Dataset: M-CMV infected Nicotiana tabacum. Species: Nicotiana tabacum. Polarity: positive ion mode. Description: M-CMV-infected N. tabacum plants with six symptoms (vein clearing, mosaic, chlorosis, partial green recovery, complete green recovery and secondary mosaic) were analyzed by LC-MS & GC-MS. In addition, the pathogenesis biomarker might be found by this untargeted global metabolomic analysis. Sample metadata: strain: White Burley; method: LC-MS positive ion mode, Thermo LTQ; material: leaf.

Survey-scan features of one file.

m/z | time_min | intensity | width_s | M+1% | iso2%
722.5 | 3.64 | 2.1e4 | 2 | - | -
344.3 | 3.64 | 1.2e4 | 3 | - | -
699.6 | 3.64 | 1.1e4 | 3 | - | -
410.5 | 3.64 | 1.1e4 | 4 | - | -
113.1 | 3.64 | 1.0e4 | 25 | - | -
343.3 | 3.65 | 1.6e4 | 3 | - | -
711.5 | 3.65 | 1.5e4 | 4 | - | -
124.0 | 3.65 | 3.8e4 | 33 | - | -
686.3 | 3.65 | 3.4e4 | 2 | 21 | -
415.0 | 3.65 | 2.6e4 | 2 | - | -
420.5 | 3.65 | 1.6e4 | 2 | - | -
364.3 | 3.65 | 8.8e3 | 7 | - | -
327.3 | 3.66 | 2.5e4 | 2 | - | -
299.2 | 3.66 | 2.2e4 | 2 | - | -
300.3 | 3.66 | 1.5e4 | 3 | - | -
750.2 | 3.67 | 1.1e4 | 2 | - | -
231.3 | 3.67 | 9.4e3 | 3 | - | -
861.6 | 3.68 | 2.8e4 | 2 | 38 | -
303.5 | 3.68 | 1.9e4 | 12 | - | -
325.3 | 3.68 | 1.4e4 | 4 | - | -
356.3 | 3.68 | 1.1e4 | 2 | - | -
354.3 | 3.68 | 1.1e4 | 8 | - | -
401.2 | 3.68 | 9.1e3 | 2 | - | -
334.2 | 3.68 | 8.8e3 | 3 | - | -
411.4 | 3.68 | 4.3e4 | 2 | 32 | -
406.2 | 3.68 | 3.4e4 | 2 | - | -
218.2 | 3.68 | 3.1e4 | 3 | - | -
388.2 | 3.68 | 2.6e4 | 3 | - | -
519.2 | 3.68 | 1.9e4 | 2 | - | -
541.5 | 3.68 | 1.5e4 | 2 | - | -
478.5 | 3.68 | 1.3e4 | 4 | - | -
981.4 | 3.68 | 9.0e3 | 1 | 56 | -
845.5 | 3.69 | 4.7e4 | 2 | 53 | 28
378.2 | 3.69 | 2.1e4 | 1 | - | -
468.5 | 3.69 | 1.4e4 | 2 | - | -
383.4 | 3.69 | 1.0e4 | 2 | - | -
685.4 | 3.69 | 9.8e3 | 4 | - | -
379.4 | 3.70 | 3.2e4 | 2 | - | -
413.4 | 3.70 | 2.3e4 | 3 | - | -
472.3 | 3.70 | 2.0e4 | 2 | - | -
708.4 | 3.70 | 1.5e4 | 3 | - | -
321.3 | 3.70 | 1.2e4 | 10 | - | -
434.4 | 3.70 | 9.4e3 | 3 | - | -
145.1 | 3.71 | 2.2e4 | 13 | - | -
822.6 | 3.71 | 1.5e4 | 1 | - | -
330.2 | 3.71 | 9.9e3 | 8 | - | -
408.2 | 3.71 | 9.0e3 | 2 | - | -
353.5 | 3.71 | 8.6e3 | 4 | - | -
116.0 | 3.71 | 3.0e4 | 81 | - | -
162.1 | 3.71 | 1.8e4 | 8 | - | -
787.6 | 3.71 | 1.4e4 | 2 | 38 | -
711.5 | 3.71 | 1.3e4 | 4 | 56 | -
144.1 | 3.71 | 1.2e4 | 39 | - | -
461.6 | 3.71 | 1.1e4 | 4 | - | -
405.1 | 3.72 | 1.7e4 | 2 | - | -
871.2 | 3.72 | 1.6e4 | 2 | 44 | -
340.3 | 3.72 | 1.1e4 | 2 | - | -
80.2 | 3.72 | 1.0e4 | 3 | - | -
876.5 | 3.72 | 9.9e3 | 2 | - | -
332.3 | 3.72 | 9.4e3 | 4 | - | -
390.3 | 3.73 | 2.2e4 | 3 | - | -
273.2 | 3.73 | 1.1e4 | 7 | - | -
484.3 | 3.73 | 1.0e4 | 3 | - | -
543.6 | 3.73 | 9.0e3 | 5 | - | -
350.4 | 3.74 | 1.4e4 | 3 | - | -
465.3 | 3.74 | 8.9e3 | 3 | - | -
365.3 | 3.74 | 1.4e4 | 2 | - | -
383.3 | 3.74 | 1.2e4 | 3 | - | -
388.1 | 3.75 | 3.5e4 | 3 | - | -
360.2 | 3.75 | 2.3e4 | 2 | - | -
517.1 | 3.75 | 2.0e4 | 2 | - | -
455.4 | 3.75 | 1.9e4 | 2 | 43 | -
758.0 | 3.75 | 1.7e4 | 2 | 59 | -
546.4 | 3.75 | 1.3e4 | 2 | 49 | -
473.3 | 3.75 | 1.3e4 | 5 | - | -
386.4 | 3.75 | 1.2e4 | 4 | - | -
544.5 | 3.75 | 1.0e4 | 2 | - | -
820.8 | 3.75 | 9.4e3 | 3 | - | -
892.5 | 3.75 | 9.0e3 | 7 | - | -
521.4 | 3.76 | 2.6e4 | 3 | - | -
411.4 | 3.76 | 1.4e4 | 3 | - | -
399.4 | 3.76 | 9.8e3 | 2 | - | -
670.4 | 3.76 | 9.7e3 | 3 | - | -
285.3 | 3.77 | 3.8e4 | 2 | - | -
821.4 | 3.77 | 3.7e4 | 2 | - | -
281.2 | 3.77 | 2.0e4 | 9 | - | -
286.3 | 3.77 | 1.7e4 | 5 | - | -
176.1 | 3.77 | 1.5e4 | 9 | - | -
477.5 | 3.77 | 1.4e4 | 2 | - | -
556.3 | 3.77 | 1.2e4 | 3 | - | -
578.9 | 3.77 | 1.2e4 | 4 | - | -
347.3 | 3.77 | 1.2e4 | 2 | - | -
539.4 | 3.77 | 1.0e4 | 3 | - | -
462.2 | 3.77 | 9.8e3 | 17 | - | -
861.6 | 3.77 | 2.6e4 | 2 | 49 | -
838.4 | 3.77 | 2.0e4 | 2 | - | -
331.3 | 3.77 | 1.9e4 | 4 | - | -
272.1 | 3.77 | 1.8e4 | 11 | - | -
270.3 | 3.77 | 1.4e4 | 3 | - | -
402.2 | 3.77 | 9.9e3 | 4 | - | -
126.1 | 3.78 | 9.5e3 | 21 | - | -
404.3 | 3.78 | 8.7e3 | 3 | - | -
493.5 | 3.79 | 2.4e4 | 2 | 25 | -
492.4 | 3.79 | 2.3e4 | 2 | - | -
148.1 | 3.79 | 1.5e4 | 61 | - | -
345.3 | 3.79 | 1.5e4 | 3 | - | -
491.7 | 3.79 | 1.1e4 | 5 | - | -
521.0 | 3.79 | 1.0e4 | 4 | - | -
348.3 | 3.79 | 8.7e3 | 3 | - | -
226.1 | 3.80 | 1.5e4 | 5 | - | -
451.3 | 3.80 | 1.2e4 | 3 | - | -
362.3 | 3.80 | 1.2e4 | 1 | - | -
295.9 | 3.80 | 1.4e4 | 12 | - | -
522.0 | 3.80 | 9.4e3 | 3 | - | -
225.1 | 3.81 | 3.6e4 | 3 | - | -
437.4 | 3.81 | 1.3e4 | 3 | - | -
315.3 | 3.82 | 2.1e4 | 2 | - | -
168.1 | 3.82 | 2.5e4 | 23 | - | -
423.5 | 3.82 | 2.5e4 | 2 | 29 | -
855.9 | 3.82 | 1.8e4 | 3 | - | -
503.4 | 3.82 | 1.1e4 | 5 | - | -
777.3 | 3.83 | 2.8e4 | 2 | 51 | -
300.1 | 3.83 | 2.3e4 | 3 | - | -
313.0 | 3.83 | 2.1e4 | 2 | - | -
298.3 | 3.83 | 2.0e4 | 2 | - | -
539.4 | 3.83 | 1.7e4 | 3 | 47 | -
856.4 | 3.83 | 1.1e4 | 3 | 58 | 30
526.4 | 3.83 | 9.2e3 | 10 | - | -
927.4 | 3.83 | 8.9e3 | 3 | - | -
97.8 | 3.84 | 5.2e4 | 146 | - | -
149.1 | 3.84 | 4.6e4 | 2 | - | -
371.2 | 3.84 | 3.8e4 | 2 | - | -
414.3 | 3.84 | 2.4e4 | 3 | - | -
504.1 | 3.84 | 2.3e4 | 6 | 45 | -
411.4 | 3.84 | 1.8e4 | 4 | - | -
92.1 | 3.84 | 1.6e4 | 8 | - | -
370.5 | 3.84 | 9.9e3 | 5 | - | -
687.2 | 3.85 | 2.4e4 | 1 | - | -
314.1 | 3.85 | 1.1e4 | 4 | - | -
251.2 | 3.85 | 1.0e4 | 3 | - | -
378.2 | 3.85 | 4.0e4 | 2 | 28 | 21
361.4 | 3.85 | 1.9e4 | 2 | - | -
383.4 | 3.85 | 1.8e4 | 2 | - | -
253.4 | 3.85 | 1.8e4 | 3 | - | -
376.3 | 3.85 | 1.6e4 | 3 | - | -
263.2 | 3.85 | 1.4e4 | 3 | - | -
241.2 | 3.85 | 1.4e4 | 19 | - | -
686.4 | 3.85 | 1.3e4 | 3 | - | -
362.4 | 3.85 | 1.0e4 | 2 | - | -
319.2 | 3.86 | 4.4e4 | 2 | 23 | -
377.3 | 3.86 | 4.0e4 | 2 | - | -
259.1 | 3.86 | 2.7e4 | 2 | - | -
258.1 | 3.86 | 2.1e4 | 4 | - | -
345.3 | 3.86 | 2.0e4 | 2 | - | -
360.3 | 3.86 | 1.5e4 | 2 | - | -
981.5 | 3.86 | 1.5e4 | 3 | - | -
381.3 | 3.86 | 1.4e4 | 2 | - | -
406.3 | 3.86 | 1.3e4 | 3 | - | -
359.3 | 3.86 | 1.1e4 | 4 | - | -
405.4 | 3.86 | 1.0e4 | 3 | - | -
382.3 | 3.86 | 9.3e3 | 5 | - | -
389.3 | 3.88 | 4.1e4 | 2 | - | -
445.4 | 3.88 | 3.3e4 | 2 | 21 | -
390.5 | 3.88 | 2.6e4 | 4 | - | -
94.1 | 3.88 | 1.9e4 | 84 | - | -
188.1 | 3.88 | 1.7e4 | 32 | - | -
343.2 | 3.88 | 9.7e3 | 7 | - | -
397.4 | 3.88 | 1.6e4 | 2 | - | -
592.5 | 3.88 | 9.7e3 | 4 | - | -
611.2 | 3.88 | 9.2e3 | 4 | - | -
843.5 | 3.89 | 2.4e4 | 2 | 52 | -
838.3 | 3.89 | 1.7e4 | 4 | - | -
820.5 | 3.89 | 1.3e4 | 3 | - | -
313.4 | 3.89 | 9.5e3 | 5 | - | -
845.5 | 3.90 | 1.4e4 | 3 | 52 | -
336.3 | 3.90 | 1.1e4 | 3 | - | -
402.2 | 3.90 | 1.0e4 | 2 | - | -
554.4 | 3.90 | 9.7e3 | 3 | - | -
837.8 | 3.90 | 9.7e3 | 4 | - | -
935.1 | 3.91 | 2.8e4 | 1 | 46 | -
472.4 | 3.91 | 2.5e4 | 3 | - | -
510.3 | 3.91 | 2.4e4 | 2 | 39 | 24
501.4 | 3.91 | 2.4e4 | 2 | 33 | -
609.7 | 3.91 | 1.0e4 | 3 | - | -
929.3 | 3.91 | 1.0e4 | 3 | - | -
854.0 | 3.91 | 9.8e3 | 2 | - | -
957.2 | 3.91 | 9.2e3 | 1 | - | -
401.2 | 3.91 | 8.6e3 | 6 | - | -
475.1 | 3.91 | 4.9e4 | 3 | - | -
476.4 | 3.91 | 4.2e4 | 3 | - | -
767.2 | 3.91 | 3.5e4 | 1 | 45 | -
620.2 | 3.91 | 1.4e4 | 2 | - | -
495.4 | 3.91 | 1.1e4 | 6 | - | -
477.5 | 3.92 | 2.9e4 | 2 | - | -
415.4 | 3.92 | 2.1e4 | 3 | 27 | -
103.1 | 3.92 | 1.4e4 | 104 | - | -
250.2 | 3.92 | 1.2e4 | 2 | - | -
463.3 | 3.92 | 1.0e4 | 2 | - | -
233.1 | 3.93 | 3.7e4 | 3 | - | -
193.2 | 3.93 | 2.8e4 | 2 | - | -
179.3 | 3.93 | 2.0e4 | 8 | - | -
170.1 | 3.93 | 1.5e4 | 49 | - | -
364.2 | 3.93 | 1.1e4 | 4 | 39 | -
638.3 | 3.93 | 9.9e3 | 3 | 51 | -
541.4 | 3.93 | 1.3e4 | 2 | - | -
467.4 | 3.93 | 1.3e4 | 2 | 42 | -
414.3 | 3.94 | 2.6e4 | 2 | - | -
519.2 | 3.94 | 2.2e4 | 2 | 31 | -
362.2 | 3.94 | 1.9e4 | 2 | - | -
341.3 | 3.94 | 1.6e4 | 3 | - | -
363.3 | 3.94 | 1.2e4 | 3 | - | -
419.3 | 3.94 | 1.1e4 | 2 | - | -
969.3 | 3.94 | 9.2e3 | 4 | 89 | -
451.2 | 3.95 | 3.0e4 | 3 | 32 | 20
319.2 | 3.95 | 2.5e4 | 3 | - | -
357.4 | 3.96 | 1.9e4 | 2 | 38 | -
473.0 | 3.96 | 1.4e4 | 2 | - | -
317.3 | 3.96 | 1.3e4 | 2 | - | -
340.3 | 3.96 | 9.9e3 | 2 | - | -
355.3 | 3.96 | 2.7e4 | 2 | - | -
356.3 | 3.96 | 2.5e4 | 2 | - | -
129.1 | 3.96 | 2.2e4 | 60 | - | -
333.1 | 3.96 | 1.8e4 | 3 | - | -
306.1 | 3.96 | 1.6e4 | 2 | - | -
316.3 | 3.96 | 1.3e4 | 3 | - | -
310.2 | 3.96 | 1.2e4 | 3 | - | -
294.3 | 3.96 | 1.2e4 | 3 | - | -
334.2 | 3.96 | 9.6e3 | 2 | - | -
354.6 | 3.96 | 8.6e3 | 3 | - | -
189.1 | 3.97 | 5.0e4 | 2 | - | -
238.2 | 3.97 | 3.6e4 | 2 | - | -
160.2 | 3.97 | 1.6e4 | 59 | - | -
837.3 | 3.97 | 1.5e4 | 3 | - | -
579.0 | 3.97 | 1.0e4 | 4 | - | -
490.3 | 3.97 | 1.0e4 | 4 | - | -
489.4 | 3.98 | 1.7e4 | 2 | - | -
523.4 | 3.98 | 9.1e3 | 2 | - | -
218.1 | 3.98 | 2.5e4 | 4 | - | -
303.3 | 3.99 | 4.6e4 | 3 | - | -
624.5 | 3.99 | 2.2e4 | 3 | - | -
605.3 | 3.99 | 1.5e4 | 2 | 41 | -
602.2 | 3.99 | 1.0e4 | 5 | - | -
387.4 | 3.99 | 9.7e3 | 4 | - | -
322.3 | 3.99 | 9.5e3 | 7 | - | -
779.5 | 3.99 | 9.4e3 | 2 | - | -
518.6 | 3.99 | 9.1e3 | 3 | - | -
603.1 | 4.00 | 3.3e4 | 2 | - | -
320.1 | 4.00 | 3.2e4 | 2 | - | -
604.2 | 4.00 | 2.1e4 | 2 | - | -
318.3 | 4.00 | 2.0e4 | 3 | - | -
777.6 | 4.00 | 1.8e4 | 2 | 49 | -
299.2 | 4.00 | 1.6e4 | 4 | - | -
321.2 | 4.00 | 1.4e4 | 2 | - | -
479.4 | 4.00 | 1.4e4 | 3 | - | -
262.2 | 4.00 | 1.1e4 | 3 | - | -
457.2 | 4.01 | 2.3e4 | 3 | 32 | -
323.4 | 4.01 | 2.3e4 | 2 | - | -
265.2 | 4.01 | 1.5e4 | 4 | - | -
474.2 | 4.01 | 1.0e4 | 4 | - | -
390.4 | 4.01 | 8.9e3 | 6 | - | -
264.2 | 4.01 | 5.1e4 | 2 | 24 | -
190.1 | 4.01 | 4.9e4 | 3 | - | -
227.2 | 4.01 | 3.8e4 | 3 | - | -
222.1 | 4.01 | 2.9e4 | 3 | - | -
157.1 | 4.01 | 1.8e4 | 60 | - | -
242.2 | 4.01 | 1.6e4 | 3 | - | -
389.4 | 4.01 | 1.3e4 | 4 | - | -
172.2 | 4.02 | 5.1e4 | 3 | - | -
173.1 | 4.02 | 3.5e4 | 3 | - | -
839.5 | 4.02 | 2.6e4 | 2 | 49 | -
511.6 | 4.02 | 1.6e4 | 4 | - | -
381.4 | 4.02 | 1.6e4 | 3 | - | -
408.2 | 4.02 | 1.5e4 | 3 | - | -
367.3 | 4.02 | 9.7e3 | 5 | - | -
260.2 | 4.02 | 9.1e3 | 3 | - | -
287.2 | 4.03 | 4.6e4 | 3 | 28 | -
413.4 | 4.03 | 3.8e4 | 3 | 32 | -
225.2 | 4.03 | 3.5e4 | 3 | - | -
247.2 | 4.03 | 2.3e4 | 2 | - | -
286.4 | 4.03 | 1.4e4 | 6 | - | -
248.2 | 4.03 | 1.1e4 | 3 | - | -
610.3 | 4.03 | 1.0e4 | 17 | - | -
346.2 | 4.03 | 3.8e4 | 2 | 27 | -
224.2 | 4.03 | 3.4e4 | 3 | - | -
308.2 | 4.03 | 3.1e4 | 2 | - | -
246.2 | 4.03 | 1.8e4 | 3 | - | -
366.5 | 4.03 | 1.0e4 | 4 | - | -
351.3 | 4.03 | 1.0e4 | 3 | - | -
345.5 | 4.03 | 9.3e3 | 3 | - | -
329.3 | 4.04 | 1.2e4 | 4 | - | -
313.3 | 4.04 | 1.0e4 | 7 | - | -
498.4 | 4.04 | 9.5e3 | 4 | - | -
291.2 | 4.04 | 8.8e3 | 3 | - | -
476.1 | 4.05 | 2.8e4 | 2 | - | -
230.1 | 4.05 | 1.2e4 | 5 | - | -
475.4 | 4.06 | 2.6e4 | 3 | - | -
441.4 | 4.06 | 1.3e4 | 5 | 33 | -
533.6 | 4.06 | 1.2e4 | 4 | - | -
523.6 | 4.06 | 1.0e4 | 4 | - | -
497.1 | 4.06 | 8.6e3 | 2 | - | -
805.4 | 4.06 | 3.3e4 | 3 | 50 | -
373.4 | 4.06 | 2.9e4 | 2 | 31 | -
700.2 | 4.06 | 2.5e4 | 2 | 46 | -
519.4 | 4.06 | 2.4e4 | 2 | - | -
114.1 | 4.06 | 1.6e4 | 60 | - | -
368.2 | 4.06 | 1.6e4 | 3 | - | -
876.2 | 4.06 | 1.4e4 | 3 | 74 | -
627.5 | 4.06 | 1.2e4 | 2 | - | -
514.2 | 4.06 | 9.6e3 | 4 | - | -
604.7 | 4.06 | 9.6e3 | 3 | - | -
340.4 | 4.07 | 1.4e4 | 2 | - | -
867.4 | 4.07 | 1.3e4 | 2 | - | -
339.4 | 4.07 | 1.2e4 | 2 | - | -
108.0 | 4.07 | 1.0e4 | 69 | - | -
534.1 | 4.08 | 2.7e4 | 3 | 28 | -
86.3 | 4.08 | 2.2e4 | 7 | - | -
404.4 | 4.08 | 2.0e4 | 2 | - | -
192.1 | 4.08 | 1.9e4 | 9 | - | -
316.3 | 4.08 | 1.4e4 | 3 | - | -
407.3 | 4.08 | 9.9e3 | 5 | - | -
392.2 | 4.09 | 2.4e4 | 3 | - | -
308.2 | 4.09 | 2.3e4 | 2 | - | -
294.3 | 4.09 | 2.0e4 | 3 | - | -
644.5 | 4.09 | 1.9e4 | 2 | 37 | -
411.4 | 4.09 | 1.3e4 | 3 | - | -
561.8 | 4.09 | 1.3e4 | 3 | 49 | -
307.4 | 4.09 | 9.9e3 | 2 | - | -
377.3 | 4.09 | 9.7e3 | 5 | - | -
486.3 | 4.11 | 1.6e4 | 5 | - | -
491.6 | 4.11 | 1.5e4 | 3 | - | -
359.3 | 4.11 | 1.1e4 | 9 | - | -
243.2 | 4.11 | 1.0e4 | 3 | - | -
252.2 | 4.11 | 9.6e3 | 5 | - | -
558.6 | 4.11 | 9.1e3 | 3 | - | -
428.4 | 4.11 | 9.0e3 | 7 | - | -
244.2 | 4.12 | 4.7e4 | 2 | 21 | -
249.2 | 4.12 | 3.8e4 | 2 | - | -
268.1 | 4.12 | 2.6e4 | 2 | - | -
242.2 | 4.12 | 1.7e4 | 5 | - | -
485.7 | 4.12 | 1.4e4 | 4 | - | -
269.1 | 4.12 | 1.4e4 | 3 | - | -
354.1 | 4.12 | 1.3e4 | 4 | - | -
538.2 | 4.12 | 1.2e4 | 4 | - | -
829.6 | 4.12 | 1.2e4 | 3 | - | -
832.5 | 4.12 | 1.1e4 | 2 | - | -
865.3 | 4.12 | 1.1e4 | 3 | 45 | -
836.5 | 4.12 | 9.9e3 | 2 | - | -
267.2 | 4.12 | 9.9e3 | 5 | - | -
270.2 | 4.12 | 9.3e3 | 5 | - | -
875.4 | 4.12 | 9.1e3 | 2 | - | -
457.5 | 4.12 | 3.1e4 | 2 | 25 | -
837.3 | 4.12 | 2.6e4 | 3 | - | -
273.3 | 4.12 | 1.2e4 | 3 | - | -
453.3 | 4.12 | 1.1e4 | 4 | - | -
874.4 | 4.12 | 9.3e3 | 3 | - | -
473.5 | 4.12 | 8.8e3 | 3 | - | -
292.3 | 4.13 | 2.2e4 | 2 | - | -
143.1 | 4.13 | 1.6e4 | 86 | - | -
459.5 | 4.13 | 1.6e4 | 3 | - | -
298.2 | 4.13 | 1.5e4 | 2 | - | -
232.0 | 4.13 | 1.4e4 | 40 | - | -
80.2 | 4.13 | 1.2e4 | 15 | - | -
461.8 | 4.13 | 9.1e3 | 7 | - | -
191.1 | 4.14 | 3.9e4 | 2 | - | -
105.1 | 4.14 | 3.0e4 | 8 | - | -
133.0 | 4.14 | 2.6e4 | 80 | - | -
476.5 | 4.14 | 9.6e3 | 4 | - | -
483.3 | 4.15 | 1.2e4 | 4 | - | -
492.4 | 4.15 | 9.4e3 | 7 | - | -
593.3 | 4.17 | 3.0e4 | 3 | 37 | -
520.2 | 4.17 | 2.0e4 | 3 | - | -
494.3 | 4.17 | 1.3e4 | 4 | - | -
525.5 | 4.18 | 3.1e4 | 2 | 38 | -
530.6 | 4.18 | 1.6e4 | 2 | - | -
521.3 | 4.18 | 1.2e4 | 2 | - | -
552.7 | 4.18 | 1.1e4 | 2 | - | -
575.7 | 4.18 | 1.0e4 | 1 | 54 | -
585.3 | 4.18 | 9.6e3 | 4 | - | -
397.4 | 4.18 | 9.2e3 | 3 | - | -
670.0 | 4.18 | 9.0e3 | 3 | - | -
241.2 | 4.18 | 3.7e4 | 2 | - | -
216.3 | 4.18 | 3.6e4 | 2 | - | -
294.1 | 4.18 | 2.6e4 | 2 | - | -
389.4 | 4.18 | 2.2e4 | 2 | - | -
238.2 | 4.18 | 1.6e4 | 3 | - | -
969.1 | 4.18 | 1.2e4 | 4 | - | -
293.3 | 4.18 | 9.0e3 | 8 | - | -
345.3 | 4.18 | 8.9e3 | 8 | - | -
353.2 | 4.19 | 4.5e4 | 2 | 29 | -
805.2 | 4.19 | 4.1e4 | 3 | 52 | -
606.3 | 4.19 | 2.0e4 | 2 | 31 | -
411.4 | 4.19 | 1.4e4 | 2 | - | -
400.3 | 4.19 | 1.0e4 | 4 | - | -
373.4 | 4.20 | 2.3e4 | 2 | - | -
837.3 | 4.20 | 2.1e4 | 3 | - | -
839.3 | 4.20 | 1.7e4 | 2 | 45 | -
101.0 | 4.20 | 1.7e4 | 35 | - | -
611.4 | 4.20 | 1.3e4 | 2 | - | -
370.4 | 4.20 | 1.1e4 | 2 | - | -
438.2 | 4.20 | 9.2e3 | 2 | - | -
